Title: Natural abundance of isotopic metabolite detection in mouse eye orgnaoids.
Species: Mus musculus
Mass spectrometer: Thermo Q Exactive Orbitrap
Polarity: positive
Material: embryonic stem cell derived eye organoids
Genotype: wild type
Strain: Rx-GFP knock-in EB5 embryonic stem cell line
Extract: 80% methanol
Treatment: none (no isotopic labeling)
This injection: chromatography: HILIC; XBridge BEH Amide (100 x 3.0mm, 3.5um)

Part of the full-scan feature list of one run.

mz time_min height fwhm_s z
412.4140 3.55 7.7e5 10 1
485.3576 3.55 5.1e5 12 1
136.9400 3.55 3.4e5 28 -
434.7791 3.55 2.1e5 10 2
247.0036 3.55 1.3e5 17 -
78.9556 3.55 1.3e5 20 -
262.9774 3.55 1.2e5 20 -
111.0916 3.55 9.0e4 15 -
222.0050 3.55 8.4e4 18 -
185.0588 3.55 6.0e4 8 -
100.1120 3.55 5.0e4 12 -
120.0556 3.55 4.9e4 15 -
174.0911 3.58 4.9e5 8 -
359.2531 3.58 2.4e5 7 -
451.1633 3.58 1.5e5 8 -
468.1907 3.58 1.4e5 8 -
144.9273 3.58 1.3e5 13 -
186.9951 3.58 1.3e5 22 -
184.0453 3.58 1.0e5 25 -
215.1680 3.58 8.5e4 22 -
114.0620 3.58 8.3e4 22 -
132.0966 3.58 8.0e4 23 -
126.0548 3.58 7.2e4 20 -
176.0916 3.58 7.0e4 22 -
138.9381 3.58 6.3e4 15 -
218.1757 3.58 5.2e4 8 -
721.5037 3.61 5.0e5 23 -
372.3100 3.61 4.1e5 8 -
80.9478 3.61 1.9e5 20 -
114.0703 3.61 7.8e4 17 -
216.1801 3.61 6.8e4 17 -
135.0026 3.61 6.3e4 18 -
332.2788 3.63 7.5e5 7 -
111.1168 3.63 4.2e5 12 -
112.8956 3.63 3.1e5 8 -
168.1016 3.63 1.3e5 8 -
136.0755 3.63 1.2e5 38 -
129.1272 3.63 1.1e5 7 -
179.1276 3.63 1.1e5 7 -
872.1761 3.63 8.0e4 20 -
94.9295 3.63 7.0e4 10 -
77.0723 3.63 6.7e4 15 -
114.1016 3.63 5.6e4 13 -
211.1542 3.63 5.3e4 15 -
215.1250 3.66 3.3e5 7 -
193.1433 3.66 2.9e5 7 -
345.2377 3.66 2.4e5 8 -
231.0990 3.66 1.9e5 7 -
154.0860 3.66 1.0e5 8 -
218.9429 3.66 8.4e4 18 -
750.5387 3.69 7.8e5 8 1
804.5507 3.69 6.9e5 8 -
764.5186 3.69 6.3e5 13 1
778.5347 3.69 6.1e5 5 1
766.5327 3.69 5.3e5 12 -
722.5081 3.69 5.1e5 15 1
196.0966 3.69 4.6e5 7 -
766.5707 3.69 4.0e5 8 -
820.6173 3.69 3.3e5 7 -
792.5491 3.69 3.3e5 8 -
724.5239 3.69 2.2e5 12 -
235.1652 3.69 1.4e5 40 -
179.1394 3.69 1.0e5 33 -
87.0997 3.69 7.8e4 38 -
161.0787 3.72 7.9e5 7 -
455.4199 3.72 7.5e5 7 -
144.0476 3.72 5.4e5 8 -
356.2788 3.72 4.7e5 7 -
770.5647 3.72 4.7e5 12 1
770.6018 3.72 4.7e5 15 1
768.5856 3.72 3.5e5 13 1
118.0963 3.72 3.3e5 20 -
156.1380 3.72 3.0e5 7 -
752.5174 3.72 3.0e5 8 -
84.2828 3.72 2.5e5 12 -
726.5031 3.72 2.1e5 8 -
794.5641 3.72 1.6e5 10 -
743.5744 3.72 1.5e5 8 -
738.5034 3.72 1.5e5 12 -
164.0667 3.72 1.3e5 38 -
769.5522 3.72 1.3e5 13 -
83.0626 3.72 1.2e5 30 -
796.5790 3.72 1.1e5 12 -
360.3617 3.74 6.4e5 5 -
102.0337 3.74 6.2e5 12 -
306.2630 3.74 6.1e5 5 -
702.5040 3.74 5.8e5 8 1
482.3600 3.74 5.6e5 5 -
510.3542 3.74 5.2e5 5 -
272.2583 3.74 4.9e5 10 -
314.3414 3.74 4.3e5 5 -
110.0588 3.74 3.5e5 10 -
316.3200 3.74 3.2e5 5 -
72.5658 3.74 3.0e5 5 -
690.5402 3.74 2.9e5 7 -
358.3673 3.74 2.5e5 7 -
140.0015 3.74 2.5e5 10 -
224.0877 3.74 1.6e5 35 -
114.0910 3.74 1.5e5 22 -
90.0734 3.74 1.2e5 38 -
